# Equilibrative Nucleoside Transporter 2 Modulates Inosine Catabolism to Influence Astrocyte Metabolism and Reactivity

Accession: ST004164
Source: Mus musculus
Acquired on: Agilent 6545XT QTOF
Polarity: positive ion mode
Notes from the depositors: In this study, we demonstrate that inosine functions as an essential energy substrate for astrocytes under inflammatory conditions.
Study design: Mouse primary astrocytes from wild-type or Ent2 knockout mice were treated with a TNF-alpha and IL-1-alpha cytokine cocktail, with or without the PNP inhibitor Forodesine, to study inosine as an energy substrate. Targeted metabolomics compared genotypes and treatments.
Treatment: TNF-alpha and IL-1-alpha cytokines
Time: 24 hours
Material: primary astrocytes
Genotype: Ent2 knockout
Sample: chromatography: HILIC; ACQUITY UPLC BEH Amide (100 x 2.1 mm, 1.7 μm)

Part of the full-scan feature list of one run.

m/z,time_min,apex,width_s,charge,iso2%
75.092,1.67,3.0e2,7,-,-
228.194,1.67,3.0e2,2,-,-
94.065,1.67,2.6e2,3,-,-
229.100,1.68,4.3e2,7,-,-
312.976,1.68,3.6e2,11,-,-
195.138,1.68,3.4e2,16,-,-
160.901,1.70,1.0e3,20,-,-
156.139,1.70,5.4e2,8,-,-
200.037,1.71,1.0e3,9,-,-
110.059,1.71,4.2e2,12,-,-
157.086,1.71,3.6e2,3,-,-
123.117,1.71,3.4e2,13,-,-
277.125,1.71,2.7e2,4,-,-
181.123,1.72,3.1e2,4,-,-
142.122,1.73,4.1e2,12,-,-
144.927,1.74,1.8e3,20,-,-
105.954,1.74,4.6e2,12,-,-
82.998,1.75,7.6e2,17,-,-
109.076,1.75,4.9e2,15,-,-
79.054,1.75,3.9e2,12,-,-
119.087,1.76,4.3e2,13,-,-
113.115,1.76,3.8e2,24,-,-
196.082,1.76,1.5e3,8,-,-
99.044,1.76,7.3e2,17,-,-
241.004,1.76,3.9e2,11,-,-
85.028,1.76,3.6e2,12,-,-
132.101,1.76,3.2e2,4,-,-
103.955,1.77,1.2e3,13,-,-
116.071,1.78,7.8e2,11,-,-
144.012,1.78,4.9e2,11,-,-
211.134,1.78,3.1e2,9,-,-
70.065,1.79,7.2e2,15,-,-
81.070,1.79,6.7e2,12,-,-
215.048,1.79,3.4e2,9,-,-
113.060,1.80,6.4e2,15,-,-
317.200,1.80,5.6e2,3,-,-
167.106,1.81,7.6e2,12,-,-
85.040,1.81,6.3e2,4,-,-
96.080,1.81,5.9e2,15,-,-
152.070,1.81,7.9e2,8,-,-
198.196,1.81,6.8e2,16,-,-
169.086,1.81,5.1e2,15,-,-
181.123,1.81,4.3e2,4,-,-
155.071,1.81,3.4e2,14,-,-
210.133,1.81,3.3e2,4,-,-
251.982,1.81,3.3e2,6,-,-
370.105,1.81,3.2e2,6,-,-
172.181,1.81,2.6e2,3,-,-
247.074,1.82,1.5e3,10,-,-
110.096,1.82,8.7e2,30,-,-
157.169,1.82,4.7e2,31,-,-
117.110,1.82,4.1e2,10,-,-
122.081,1.83,1.2e3,5,-,-
226.082,1.83,1.2e3,8,-,-
104.071,1.83,9.0e2,7,-,-
223.977,1.83,7.5e2,14,-,-
153.091,1.83,4.2e2,15,-,-
83.085,1.83,4.1e2,4,-,-
100.076,1.83,2.9e2,4,-,-
100.112,1.84,4.5e2,4,-,-
290.123,1.84,4.2e2,5,-,-
339.140,1.84,3.7e2,3,-,-
143.154,1.84,3.6e2,14,-,-
181.009,1.84,3.5e2,2,-,-
196.144,1.85,7.1e2,7,-,-
55.054,1.85,5.3e2,14,-,-
90.110,1.85,4.3e2,18,-,-
175.001,1.86,1.3e3,4,-,-
86.071,1.86,6.9e2,9,-,-
179.118,1.86,4.7e2,2,-,-
152.022,1.86,4.4e2,6,-,-
330.056,1.86,3.6e2,8,-,-
157.133,1.86,3.3e2,3,-,-
260.996,1.86,2.8e2,4,-,-
159.059,1.86,1.5e3,3,-,-
103.086,1.86,1.4e3,6,-,-
200.094,1.86,1.4e3,3,-,-
213.069,1.86,1.0e3,5,-,-
272.185,1.86,9.0e2,7,-,-
253.061,1.86,8.4e2,2,-,-
96.922,1.86,8.3e2,2,-,-
109.101,1.86,5.2e2,18,-,-
183.102,1.86,4.5e2,15,-,-
189.072,1.86,3.3e2,2,-,-
120.020,1.87,1.1e3,3,-,-
99.055,1.87,9.3e2,2,-,-
118.122,1.87,7.4e2,5,-,-
80.948,1.87,6.5e2,3,-,-
104.107,1.87,5.5e2,13,-,-
376.183,1.87,5.4e2,4,-,-
129.102,1.87,5.3e2,18,-,-
156.139,1.87,5.0e2,5,-,-
112.895,1.88,7.6e2,3,-,-
181.999,1.88,7.1e2,2,-,-
77.038,1.88,6.1e2,15,-,-
128.071,1.88,5.8e2,8,-,-
399.346,1.88,5.5e2,15,-,-
111.043,1.88,5.1e2,14,-,-
93.070,1.88,4.9e2,16,-,-
55.029,1.88,4.6e2,3,-,-
343.005,1.88,4.4e2,2,-,-
207.025,1.88,3.4e2,2,-,-
185.075,1.88,3.3e2,2,-,-
250.986,1.88,3.2e2,5,-,-
119.073,1.89,1.5e3,2,-,-
201.087,1.89,9.6e2,5,-,-
391.053,1.89,9.1e2,7,-,-
141.011,1.89,7.5e2,3,-,-
149.024,1.89,7.5e2,8,-,-
118.065,1.89,6.3e2,3,-,-
425.362,1.89,6.2e2,5,-,-
165.009,1.89,5.7e2,2,-,-
225.035,1.89,5.3e2,4,-,-
391.284,1.89,3.6e2,12,-,-
444.056,1.90,1.0e3,4,-,-
446.053,1.90,9.9e2,5,-,-
499.055,1.90,7.4e2,3,-,-
715.062,1.90,7.3e2,4,-,-
448.050,1.90,7.0e2,4,-,-
497.059,1.90,6.4e2,3,-,-
501.053,1.90,6.0e2,4,-,-
709.070,1.90,4.3e2,3,-,-
395.047,1.90,4.2e2,5,-,-
389.055,1.90,3.8e2,4,-,-
442.058,1.90,3.7e2,4,-,-
713.065,1.91,9.8e2,3,-,-
393.050,1.91,8.2e2,6,-,-
717.058,1.91,4.4e2,3,-,-
85.910,1.91,3.1e2,8,-,-
450.046,1.91,3.0e2,3,-,-
711.067,1.91,7.7e2,4,-,-
554.056,1.93,3.3e2,4,-,-
552.058,1.95,3.8e2,12,-,-
1196.083,1.96,4.5e2,12,-,-
1198.079,1.96,3.3e2,11,-,-
1194.085,2.01,6.1e2,13,-,-
71.037,2.01,8.7e2,16,-,-
1192.089,2.01,5.1e2,12,-,-
553.057,2.01,4.2e2,8,-,-
143.063,2.03,1.0e3,12,-,-
126.037,2.05,5.3e2,15,-,-
141.067,2.06,1.5e3,12,-,-
90.060,2.06,9.4e2,14,-,-
124.041,2.06,8.5e2,16,-,-
52.087,2.06,1.7e3,13,-,-
73.034,2.06,3.4e2,13,-,-
196.067,2.07,6.4e2,14,-,-
289.040,2.07,5.8e2,13,-,-
249.070,2.07,3.9e2,12,-,-
340.047,2.08,1.8e3,15,-,-
230.046,2.08,1.5e3,13,-,-
181.037,2.08,1.3e3,14,-,-
234.040,2.08,7.6e2,12,-,-
246.170,2.08,6.1e2,5,-,-
107.087,2.09,8.6e2,13,-,-
194.070,2.09,6.0e2,14,-,-
150.022,2.10,1.1e3,2,-,-
57.044,2.10,3.6e2,8,-,-
181.999,2.11,1.5e3,5,-,-
83.911,2.11,1.2e3,23,-,-
110.045,2.11,7.9e2,6,-,-
342.044,2.11,7.0e2,14,-,-
94.040,2.11,6.0e2,5,-,-
200.037,2.11,5.3e2,7,-,-
93.019,2.11,4.9e2,4,-,-
165.054,2.11,2.9e2,3,-,-
119.035,2.11,9.8e2,6,-,-
343.005,2.11,7.9e2,5,-,-
290.002,2.11,7.6e2,5,-,-
490.285,2.11,7.1e2,5,-,-
95.024,2.11,5.4e2,5,-,-
291.998,2.11,5.1e2,5,-,-
185.993,2.11,4.9e2,4,-,-
288.005,2.11,4.6e2,6,-,-
236.999,2.11,4.5e2,5,-,-
188.951,2.11,4.2e2,4,-,-
126.020,2.11,3.7e2,4,-,-
71.086,2.11,3.4e2,4,-,-
274.085,2.11,3.1e2,3,-,-
183.996,2.12,1.5e3,5,-,-
95.086,2.12,1.0e3,22,-,-
233.004,2.12,7.5e2,4,-,-
345.002,2.12,6.1e2,6,-,-
199.970,2.12,5.9e2,5,-,-
197.973,2.12,5.6e2,5,-,-
235.001,2.12,5.0e2,4,-,-
202.927,2.12,4.3e2,4,-,-
93.044,2.12,3.4e2,3,-,-
97.065,2.13,1.6e3,21,-,-
114.066,2.13,1.6e3,19,-,-
149.024,2.13,1.3e3,14,-,-
446.259,2.13,1.0e3,4,-,-
99.044,2.13,8.9e2,3,-,-
399.346,2.13,7.6e2,20,-,-
78.984,2.13,6.1e2,4,-,-
128.070,2.13,5.8e2,24,-,-
425.362,2.13,4.5e2,20,-,-
341.007,2.13,4.4e2,4,-,-
358.978,2.13,3.5e2,4,-,-
108.044,2.13,3.4e2,2,-,-
347.960,2.13,3.4e2,2,-,-
360.976,2.13,2.8e2,2,-,-
314.092,2.14,1.2e3,6,-,-
427.377,2.14,6.1e2,20,-,-
121.040,2.14,5.5e2,11,-,-
85.910,2.14,5.3e2,16,-,-
204.925,2.14,4.7e2,5,-,-
226.107,2.14,4.0e2,7,-,-
83.085,2.14,4.0e2,20,-,-
385.207,2.14,3.5e2,3,-,-
81.913,2.14,3.0e2,8,-,-
111.055,2.14,2.9e2,2,-,-
104.107,2.14,2.8e2,3,-,-
81.070,2.15,9.0e2,21,-,-
125.071,2.15,9.0e2,31,-,-
80.948,2.15,7.2e2,14,-,-
96.922,2.15,6.9e2,13,-,-
186.953,2.15,4.5e2,5,-,-
125.060,2.15,4.4e2,11,-,-
181.123,2.15,4.4e2,10,-,-
244.153,2.15,3.7e2,5,-,-
179.106,2.15,3.6e2,3,-,-
363.933,2.15,2.8e2,3,-,-
402.233,2.16,1.0e3,6,-,-
112.895,2.16,9.3e2,12,-,-
109.101,2.16,7.9e2,20,-,-
229.154,2.16,4.6e2,3,-,-
222.112,2.16,3.8e2,22,-,-
637.384,2.16,3.6e2,5,-,-
313.096,2.16,3.6e2,5,-,-
98.920,2.16,3.1e2,5,-,-
82.914,2.16,3.0e2,5,-,-
239.186,2.17,7.4e2,8,-,-
111.044,2.17,5.5e2,22,-,-
83.050,2.17,3.5e2,8,-,-
56.049,2.18,1.7e3,5,-,-
155.081,2.18,1.7e3,6,-,-
140.016,2.18,1.5e3,5,-,-
102.055,2.18,1.3e3,5,-,-
73.011,2.18,1.2e3,5,-,-
57.034,2.18,4.5e2,5,-,-
243.041,2.18,4.2e2,4,-,-
315.111,2.19,1.3e3,5,-,-
183.076,2.19,1.1e3,5,-,-
170.044,2.19,1.0e3,5,-,-
358.206,2.19,7.9e2,6,-,-
90.037,2.19,5.3e2,5,-,-
114.893,2.19,4.1e2,9,-,-
105.070,2.19,3.6e2,6,-,-
70.065,2.20,1.4e3,17,-,-
144.011,2.20,7.7e2,6,-,-
341.180,2.20,7.6e2,7,-,-
139.032,2.20,6.7e2,4,-,-
169.085,2.20,6.6e2,17,-,-
171.059,2.20,5.7e2,4,-,-
149.059,2.20,3.3e2,6,-,-
216.116,2.21,1.7e3,8,-,-
85.028,2.21,1.2e3,9,-,-
157.043,2.21,1.0e3,7,-,-
121.101,2.21,7.4e2,20,-,-
80.050,2.21,6.0e2,8,-,-
199.090,2.21,5.5e2,8,-,-
239.046,2.21,4.0e2,4,-,-
155.107,2.21,3.9e2,16,-,-
98.006,2.21,3.8e2,5,-,-
250.987,2.21,3.4e2,17,-,-
82.945,2.21,3.4e2,8,-,-
89.042,2.21,7.0e2,7,-,-
154.032,2.21,3.6e2,5,-,-
74.060,2.21,3.1e2,4,-,-
79.054,2.22,9.0e2,9,-,-
131.049,2.22,7.8e2,7,-,-
156.048,2.22,6.7e2,7,-,-
190.014,2.22,6.0e2,9,-,-
139.050,2.22,5.8e2,20,-,-
196.169,2.22,3.0e2,17,-,-
77.038,2.23,1.5e3,7,-,-
297.154,2.23,1.3e3,6,-,-
93.070,2.23,8.1e2,14,-,-
173.081,2.23,3.7e2,7,-,-
156.139,2.23,3.6e2,4,-,-
210.050,2.23,3.5e2,4,-,-
147.988,2.24,1.6e3,5,-,-
107.049,2.24,1.1e3,6,-,-
144.081,2.24,5.8e2,6,-,-
303.010,2.24,4.9e2,5,-,-
111.055,2.24,4.3e2,7,-,-
235.020,2.24,3.9e2,4,-,-
314.180,2.24,3.9e2,4,-,-
165.054,2.24,3.6e2,6,-,-
136.034,2.24,2.7e2,3,-,-
247.074,2.25,1.2e3,8,-,-
168.065,2.25,1.0e3,6,-,-
146.060,2.25,8.1e2,8,-,-
130.065,2.25,5.2e2,6,-,-
251.982,2.25,4.9e2,20,-,-
372.007,2.25,3.6e2,3,-,-
142.122,2.25,2.5e2,4,-,-
83.060,2.26,1.7e3,45,-,-
111.080,2.26,9.5e2,13,-,-
240.043,2.26,7.1e2,5,-,-
119.087,2.26,3.4e2,20,-,-
296.243,2.26,3.4e2,17,-,-
447.343,2.26,2.5e2,6,-,-
132.080,2.26,1.1e3,8,-,-
95.060,2.26,9.1e2,6,-,-
153.091,2.26,6.3e2,22,-,-
124.086,2.26,4.5e2,46,-,-
227.095,2.26,4.2e2,6,-,-
82.914,2.26,2.8e2,4,-,-
253.075,2.27,7.4e2,5,-,-
155.070,2.27,5.1e2,13,-,-
156.077,2.27,4.3e2,5,-,-
196.054,2.27,3.9e2,3,-,-
130.086,2.27,3.5e2,11,-,-
231.025,2.27,3.4e2,13,-,-
303.143,2.27,3.4e2,2,-,-
114.092,2.27,3.2e2,2,-,-
108.044,2.27,3.0e2,4,-,-
117.058,2.27,2.9e2,5,-,-
123.081,2.28,1.5e3,28,-,-
326.091,2.28,8.9e2,8,-,-
205.096,2.28,6.3e2,7,-,-
75.055,2.28,5.0e2,3,-,-
167.068,2.28,4.4e2,7,-,-
391.284,2.28,4.1e2,18,-,-
200.095,2.29,1.4e3,11,-,-
223.976,2.29,8.9e2,21,-,-
123.117,2.29,4.2e2,23,-,-
118.065,2.29,3.8e2,5,-,-
112.095,2.29,3.6e2,4,-,-
157.086,2.29,3.0e2,10,-,-
154.086,2.30,3.2e2,11,-,-
211.134,2.30,3.0e2,8,-,-
118.122,2.30,2.9e2,3,-,-
242.126,2.31,1.2e3,11,-,-
139.075,2.31,6.6e2,20,-,-
131.069,2.31,4.9e2,12,-,-
134.046,2.31,2.9e2,8,-,-
96.080,2.31,9.9e2,44,-,-
380.117,2.31,4.9e2,9,-,-
421.328,2.31,4.2e2,16,-,-
275.110,2.31,3.9e2,7,-,-
253.128,2.32,9.9e2,6,-,-
182.080,2.32,7.0e2,12,-,-
180.102,2.32,3.2e2,10,-,-
237.195,2.32,2.9e2,4,-,-
127.075,2.33,5.9e2,23,-,-
141.091,2.33,5.3e2,19,-,-
225.206,2.33,4.1e2,19,-,-
195.138,2.33,4.0e2,20,-,-
242.059,2.33,3.9e2,3,-,-
94.065,2.33,3.8e2,10,-,-
355.117,2.34,1.5e3,10,1,-
115.076,2.34,9.7e2,20,-,-
162.021,2.34,6.7e2,4,-,-
112.076,2.34,4.9e2,19,-,-
89.059,2.34,4.2e2,18,-,-
181.124,2.34,3.6e2,5,-,-
173.037,2.34,3.5e2,3,-,-
307.044,2.35,1.3e3,12,-,-
82.065,2.35,1.2e3,44,-,-
99.044,2.35,8.9e2,13,-,-
159.028,2.35,5.9e2,13,-,-
215.138,2.35,4.9e2,6,-,-
229.027,2.35,4.3e2,4,-,-
215.048,2.35,3.1e2,4,-,-
84.974,2.36,1.7e3,4,-,-
196.006,2.36,1.6e3,5,-,-
170.027,2.36,1.5e3,4,-,-
100.040,2.36,1.0e3,4,-,-
213.032,2.36,8.7e2,4,-,-
306.049,2.36,8.7e2,4,-,-
168.011,2.36,8.3e2,4,-,-
250.080,2.36,8.2e2,5,-,-
98.006,2.36,7.6e2,5,-,-
222.085,2.36,6.7e2,4,-,-
255.041,2.36,6.4e2,5,-,-
322.022,2.36,5.2e2,4,-,-
124.025,2.36,5.1e2,26,-,-
188.037,2.36,4.5e2,3,-,-
129.101,2.36,4.3e2,18,-,-
359.127,2.36,3.9e2,10,-,-
216.080,2.36,3.4e2,2,-,-
129.066,2.36,3.1e2,3,-,-
103.086,2.36,1.7e3,8,-,-
246.066,2.36,1.4e3,5,-,-
233.059,2.36,1.2e3,5,-,-
240.077,2.36,1.1e3,5,-,-
395.089,2.36,9.2e2,10,-,-
101.070,2.36,7.1e2,6,-,-
158.027,2.36,5.3e2,4,-,-
247.056,2.36,4.9e2,2,-,-
302.038,2.36,3.8e2,3,-,-
204.116,2.37,1.1e3,4,-,-
228.097,2.37,7.6e2,5,-,-
173.075,2.37,4.0e2,3,-,-
301.043,2.37,3.6e2,3,-,-
118.122,2.37,3.6e2,10,-,-
324.006,2.37,3.0e2,3,-,-
